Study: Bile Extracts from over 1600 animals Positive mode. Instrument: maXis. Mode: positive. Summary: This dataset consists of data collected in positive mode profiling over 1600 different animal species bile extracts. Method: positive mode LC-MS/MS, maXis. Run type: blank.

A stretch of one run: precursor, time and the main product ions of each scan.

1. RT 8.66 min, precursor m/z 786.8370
strong (>30%): 184.073
medium (5-30%): 310.926 378.911 226.949 200.954 446.913
weak (<5%): 174.956 242.939 336.933 158.966 185.071 243.940 244.974 585.523 184.014 380.938 201.953 218.922 784.709 336.850 246.012 724.533 95.075 420.887 233.931 783.655 784.552 140.052

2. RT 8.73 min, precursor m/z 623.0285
strong (>30%): 623.036 540.011 226.951 477.988
medium (5-30%): 558.026 393.975 216.919 475.998 539.942 413.977 455.994 415.965 200.956 557.961 395.958 541.009 352.941 329.953 290.929 125.993 186.965 333.939 269.927 373.978 288.930 289.944 294.925 331.956

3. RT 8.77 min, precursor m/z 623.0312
strong (>30%): 540.003 477.990 393.965 558.027
medium (5-30%): 200.950 541.000 226.953 475.983 455.986 216.925 413.976 158.963 311.939 351.965 415.979 539.927 373.953 289.922 395.978 290.937 331.957 288.930 493.997 351.021 457.979 310.982 340.365 294.856

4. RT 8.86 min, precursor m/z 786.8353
strong (>30%): 184.072
medium (5-30%): 174.956 200.949 378.910 310.923 184.043 158.961 446.906 242.940 226.942 244.966 310.836 430.901 216.922 784.189 336.918 185.073 135.003 783.638
weak (<5%): 132.966 175.958 447.376 448.320 228.950 362.909 310.883 181.059 268.942

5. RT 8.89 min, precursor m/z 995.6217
strong (>30%): 226.954 995.624
medium (5-30%): 158.962 362.922 216.917 396.884 310.931 420.883 200.941 572.817 582.885 430.880 270.968 320.865 524.841 326.896 174.957 420.852 516.775 218.914 380.953 242.924 378.921 336.914 520.834 488.886 233.040 294.933

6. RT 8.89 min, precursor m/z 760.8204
strong (>30%): 184.074 226.949 216.923
medium (5-30%): 200.952 758.631 757.661 352.896 158.969 218.922 420.902 185.082 158.951 336.898 446.918 174.950 294.864 757.608 226.905 361.845 362.916 216.900 378.918 270.980 352.808 195.058 353.904 490.913 219.116

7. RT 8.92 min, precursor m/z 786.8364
strong (>30%): 184.072 200.954 310.923
medium (5-30%): 784.188 378.917 174.949 242.934 226.953 244.980 783.200 158.961 336.926 218.918 785.176 184.033 320.867 446.901 783.582 514.882 767.684 512.822 784.679 336.895 446.864 353.918 243.942 783.662 195.093

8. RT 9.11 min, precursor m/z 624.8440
strong (>30%): 622.025
medium (5-30%): 623.035 621.939 540.003 226.950 216.919 311.293 200.952 541.004 475.998 558.012
weak (<5%): 158.958 477.960 340.358 393.975 125.990 341.349 621.887 622.956 312.295 331.954 393.906 559.003 479.006 218.911 287.952

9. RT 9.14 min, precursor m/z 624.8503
strong (>30%): 622.026
medium (5-30%): 623.038 226.949 539.995 200.955 621.935 340.346 216.920 621.897 311.280 158.964 558.025
weak (<5%): 393.978 353.948 475.982 455.992 218.919 312.297 413.974 477.993 341.356 371.954 415.962 560.030 622.942 184.888 226.903 309.952

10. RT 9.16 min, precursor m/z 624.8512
strong (>30%): 622.029
medium (5-30%): 158.967 623.024 540.004 200.957 226.945 216.924 340.362 311.299 340.324 557.995 477.995 475.994 352.869 455.992 353.951
weak (<5%): 413.976 204.966 218.918 621.881 265.932 622.946 415.970 329.971 289.937 393.971 540.982 456.965

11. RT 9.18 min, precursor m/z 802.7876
strong (>30%): 226.950
medium (5-30%): 200.956 158.967 800.700 799.698 362.927 430.916 294.947 336.936 184.078 394.875 135.001 352.890 227.962 628.611 407.269 123.118 328.860 384.858 174.955 326.993 462.866 582.781 181.077 211.053 218.906 421.876 501.467

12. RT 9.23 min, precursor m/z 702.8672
strong (>30%): 226.947
medium (5-30%): 158.963 362.926 699.662 294.939 699.562 700.620 699.615
weak (<5%): 200.953 430.908 221.115 700.577 320.870 294.896 488.895 334.282 447.421 299.202 310.933 216.917 681.614 636.470 362.865

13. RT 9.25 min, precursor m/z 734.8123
strong (>30%): 226.952 200.952
medium (5-30%): 158.964 336.909 362.918 184.067 326.897 310.932 732.646 352.897 268.945 135.003 337.127
weak (<5%): 257.942 731.614 437.944 665.552 270.985 363.925 270.957

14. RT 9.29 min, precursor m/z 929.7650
strong (>30%): 226.951
medium (5-30%): 158.962 200.948 216.929 420.886 488.867 456.843 352.902 462.867 294.919 162.107 270.965 188.977 363.948 386.844 394.886 830.767 925.700 588.852 598.823 592.813 532.852 162.055 316.029 712.516

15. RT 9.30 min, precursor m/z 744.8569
strong (>30%): 200.953 336.924
medium (5-30%): 226.949 270.980 742.663 184.070 201.955 741.645 741.678 268.938 404.916 135.003
weak (<5%): 158.958 362.911 742.600 218.916 226.878 114.084 336.862 269.004 294.935 683.580 655.562 228.974 270.931 290.197 611.562

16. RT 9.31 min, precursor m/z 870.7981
strong (>30%): 226.951 200.948
medium (5-30%): 158.963 394.894 362.927 336.920 216.926 396.888 184.073 190.924 362.889 430.908 227.956 326.899 294.928 270.977 310.304 369.160 371.172 462.868 665.585 402.828 277.186 562.791

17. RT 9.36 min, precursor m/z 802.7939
strong (>30%): 226.949
medium (5-30%): 200.955 158.964 336.925 326.894 362.917 270.972 135.004 396.892 569.379 378.906 395.899 184.074 799.700 394.880 498.887 260.926 665.577 800.685 737.499 268.996 713.656
weak (<5%): 328.062 487.264 430.882 207.134 392.880

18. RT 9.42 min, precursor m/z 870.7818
strong (>30%): 226.951 158.964
medium (5-30%): 336.923 294.933 270.977 200.948 362.927 394.891 430.920 326.906 404.900 134.998 430.898 174.959 498.894 258.908 463.908 324.887 668.587 396.920 401.384 650.859 328.867
weak (<5%): 431.907 394.768 229.994 258.939 380.024

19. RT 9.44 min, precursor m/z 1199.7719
strong (>30%): 1199.769
medium (5-30%): 1197.763
weak (<5%): 226.958 498.891 498.814 420.882 719.831 1067.025 311.915 656.795 1132.797 430.915 1196.738

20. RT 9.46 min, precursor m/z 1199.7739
strong (>30%): 1199.778
weak (<5%): 1197.737 226.956 219.174 651.881 1012.551

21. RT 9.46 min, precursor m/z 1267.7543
strong (>30%): 1199.770 1200.775 1201.807
medium (5-30%): 1201.761 1202.781 1199.641 656.795 362.926 226.946 1199.507 1201.602 1200.429 898.973 1202.723

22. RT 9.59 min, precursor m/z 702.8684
strong (>30%): 226.954 158.965
medium (5-30%): 362.930 699.625 294.939 700.630
weak (<5%): 158.936 158.913 200.958 430.922 227.958 645.381 319.247 352.901 402.292 228.961 270.980 97.104 336.940

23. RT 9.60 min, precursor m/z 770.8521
strong (>30%): 226.950
medium (5-30%): 362.926 158.963 294.940 767.674
weak (<5%): 430.897 362.853 768.707 200.944 767.566 216.924 498.913 638.479 437.194 571.511 109.973 209.121 227.958 637.530

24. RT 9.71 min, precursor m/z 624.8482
strong (>30%): 622.027 216.925 226.952 158.962
medium (5-30%): 623.038 540.016 200.953 218.920 539.972 218.895 621.516 413.981 476.007 455.983 477.987 393.973 558.015 227.958 621.852 209.991
weak (<5%): 282.989 289.937 311.280 340.350 475.979 622.573 393.947 622.898

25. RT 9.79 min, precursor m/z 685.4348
strong (>30%): 685.435

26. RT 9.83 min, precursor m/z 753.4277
strong (>30%): 685.434 686.442
medium (5-30%): 687.447 685.316 158.957 686.339 226.956 687.394
weak (<5%): 688.457 552.331 751.630 216.924 495.286 551.323 218.917 663.432 703.445 681.609 221.089 243.945 107.962 607.388 615.480 463.383 273.995 688.311

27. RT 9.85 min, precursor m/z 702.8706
strong (>30%): 226.952
medium (5-30%): 158.963 362.927 227.960 700.646
weak (<5%): 699.630 700.598 226.901 294.941 159.968 700.553 295.950 699.673 228.954 200.948 216.926 602.550 430.841 167.095 226.238 305.260 195.066 294.877 298.027 362.855 206.897 297.998 167.033

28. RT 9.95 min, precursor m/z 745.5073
strong (>30%): 200.953 336.925 226.948 743.658
medium (5-30%): 743.618 158.963 741.692 268.940 404.918 270.980 184.071 218.918 336.855 135.001 741.610 742.643 433.347
weak (<5%): 325.896 340.875 673.632 135.081

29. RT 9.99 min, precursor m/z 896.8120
strong (>30%): 226.947 352.893 216.925
medium (5-30%): 362.922 420.896 488.871 336.932 200.958 422.889 218.920 354.900 158.964 556.841 158.943 430.909 693.608 234.131 388.861 227.940 421.907 216.882 310.925 558.829 498.914 146.986 282.982

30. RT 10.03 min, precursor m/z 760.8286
strong (>30%): 226.952 216.923 757.661
medium (5-30%): 200.953 218.923 158.965 352.886 420.889 422.876 758.680 362.919 268.934 101.069 211.055 227.957 294.938 98.987 695.588 169.027 251.153 209.071 253.119
weak (<5%): 334.282 408.007 356.255 349.226 298.914 699.628

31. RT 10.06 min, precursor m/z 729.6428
strong (>30%): 685.433 686.440
medium (5-30%): 727.651 729.640 226.953 687.443 687.372 727.604 158.964 685.305 200.950
weak (<5%): 726.678 218.913 726.655 688.450 216.926 322.985 726.558 687.329 727.474 255.945 726.601 378.415 659.602 726.457 686.223 120.002 685.252

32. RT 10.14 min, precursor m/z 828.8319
strong (>30%): 226.950 216.922
medium (5-30%): 825.746 218.920 352.879 352.912 294.935 420.881 430.900 200.955 422.872 826.691 227.956 693.712 240.923 336.903 284.912 158.966 218.874 333.257 224.955 472.912 489.863 362.928 310.878 556.877 763.548

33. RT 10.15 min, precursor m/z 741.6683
strong (>30%): 200.952 741.665 336.918
medium (5-30%): 739.684 226.959 739.635 158.962 404.919 673.634 200.920 265.959 162.033 216.922 682.633 221.118 362.924 537.020 739.525
weak (<5%): 358.208

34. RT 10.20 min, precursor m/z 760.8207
strong (>30%): 226.949 216.924
medium (5-30%): 158.965 352.895 218.920 757.662 757.624 420.880 758.610 362.923 757.534 200.960 758.703 336.928 270.953 353.908 430.921 284.902 655.588 298.012 382.940
weak (<5%): 226.886 627.617 216.893 231.060 624.566

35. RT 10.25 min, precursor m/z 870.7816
strong (>30%): 226.952
medium (5-30%): 362.920 294.941 430.913 158.967 200.958 227.964 667.586 216.923 464.868 336.932 462.877 326.906 870.778 200.937 395.907 404.920 270.965 396.013
weak (<5%): 226.997 553.170 123.118 665.454 651.835 430.869 256.981 465.198 266.157

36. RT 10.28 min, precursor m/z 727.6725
strong (>30%): 685.438 727.673 686.442 226.951 725.639
medium (5-30%): 687.433 200.952 216.915 329.241 158.959 384.870 218.924 326.892 166.980 305.246 333.188 379.920 531.438

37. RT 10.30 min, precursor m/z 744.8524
strong (>30%): 200.948
medium (5-30%): 336.923 270.974 226.941 741.667 742.680 135.003 741.643 404.931 270.933 472.905 158.962 244.995 447.910 268.940 223.137
weak (<5%): 601.434 337.938 430.917 338.014 219.132 679.526 269.975 474.924 233.071 271.981 679.569 383.163

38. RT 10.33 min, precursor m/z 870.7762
strong (>30%): 226.950
medium (5-30%): 362.927 200.950 430.899 294.943 270.972 326.910 158.965 867.692 336.931
weak (<5%): 566.897 354.876 600.806 799.576 601.515 269.999 838.721 120.990 598.760 177.032

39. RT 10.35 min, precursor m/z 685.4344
strong (>30%): 685.438
medium (5-30%): 683.614 216.929 158.967 226.944
weak (<5%): 682.573 218.929 617.523 242.933 193.103 365.031 247.004 341.010

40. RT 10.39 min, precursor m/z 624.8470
strong (>30%): 622.028
medium (5-30%): 226.950 216.922 623.033 540.001 621.971 158.966 218.914 200.948 415.975 622.991 622.946 621.888
weak (<5%): 476.000 477.989 340.372 393.986 285.145 455.948 354.966 226.905 217.040 353.954 457.988 219.014 558.021 175.021 621.811

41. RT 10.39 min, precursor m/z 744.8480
strong (>30%): 200.952 336.923
medium (5-30%): 226.954 270.970 742.672 135.002 741.628 158.965 679.584 404.902 741.572 201.956 472.891 742.584 202.979 226.897
weak (<5%): 99.059 491.377 211.087 585.494 293.202 207.097 107.967 240.997 251.002 267.975 284.908 431.402

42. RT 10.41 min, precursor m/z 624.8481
strong (>30%): 622.026 226.953 216.923
medium (5-30%): 158.962 540.003 623.029 621.895 200.947 477.982 373.967 539.939 352.904 351.965 353.897 622.974 558.025 238.921 621.832
weak (<5%): 218.907 285.001 415.971 336.952 227.024 455.993 311.937 331.920 560.020

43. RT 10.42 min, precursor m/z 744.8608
strong (>30%): 200.951
medium (5-30%): 336.922 226.949 270.980 741.675 742.682 404.910 741.642 158.963 404.869 268.968
weak (<5%): 201.956 208.094 253.140 260.964 336.862 405.919 307.157 461.401

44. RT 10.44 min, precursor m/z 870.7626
strong (>30%): 226.949 362.926
medium (5-30%): 200.952 430.923 294.937 158.962 227.956 498.900 260.950 394.877 328.883 336.934 868.746 667.605 732.589 801.622 462.793 244.985 667.562 132.989 326.904 668.576 867.749 125.022 482.886 259.089 243.918 243.970

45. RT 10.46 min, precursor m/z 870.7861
strong (>30%): 226.952
medium (5-30%): 200.953 362.926 158.962 294.945 430.876 226.905 158.945 216.920 430.912 566.879 600.839 243.941 153.051 336.917 362.824
weak (<5%): 867.741 667.546 256.960 699.572 766.700 421.890 309.850 231.041 464.854 296.948 249.136 281.185

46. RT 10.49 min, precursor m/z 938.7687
strong (>30%): 226.951 430.913
medium (5-30%): 362.919 158.961 200.949 227.956 216.926 208.961 336.921 294.932 270.967 666.564 134.999 462.865 394.851 240.028 665.537 430.870 498.886 354.878 610.884 376.963 462.846 540.869
weak (<5%): 872.640 259.921 701.031 270.944

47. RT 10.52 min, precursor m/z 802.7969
strong (>30%): 226.949
medium (5-30%): 158.964 362.924 200.953 668.574 326.880 667.562 800.694 430.883 799.717 799.675 430.917 667.524 665.562 227.947 800.519 668.357 784.681 420.890 670.612
weak (<5%): 336.934 611.461 190.923 367.207 375.942 394.876 464.880 275.136

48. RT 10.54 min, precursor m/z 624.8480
strong (>30%): 622.031 226.950 623.025 540.006
medium (5-30%): 216.923 158.961 218.919 200.957 477.994 329.966 217.927 294.946 411.980 353.961 540.992 621.892 558.020 475.971 476.000 414.958 331.948 340.358 415.941 543.018 226.916 455.988 413.970
weak (<5%): 200.886

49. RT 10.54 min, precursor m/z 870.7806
strong (>30%): 226.951
medium (5-30%): 158.963 430.915 362.917 200.955 336.928 294.939 270.959 227.954 665.586 216.919 665.559 134.026 801.644 394.875 733.572 324.912
weak (<5%): 150.063 135.006 627.597 294.912 771.211 868.727 225.114 838.684 867.745 410.903 291.192

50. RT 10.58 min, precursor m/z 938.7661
strong (>30%): 226.951
medium (5-30%): 362.921 430.912 270.964 294.945 158.965 430.879 422.880 404.908 179.104 326.895 336.930 363.921 278.194 498.859 394.122 269.996 464.905
weak (<5%): 256.965 531.871 301.137 318.146 394.877

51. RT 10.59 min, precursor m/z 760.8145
strong (>30%): 226.950 216.923
medium (5-30%): 200.953 352.894 158.965 218.908 758.662 757.661 420.881 422.885 195.049 286.966 336.925 270.967
weak (<5%): 228.951 223.097 362.918 217.924 263.200 585.522 187.040 279.168 695.571
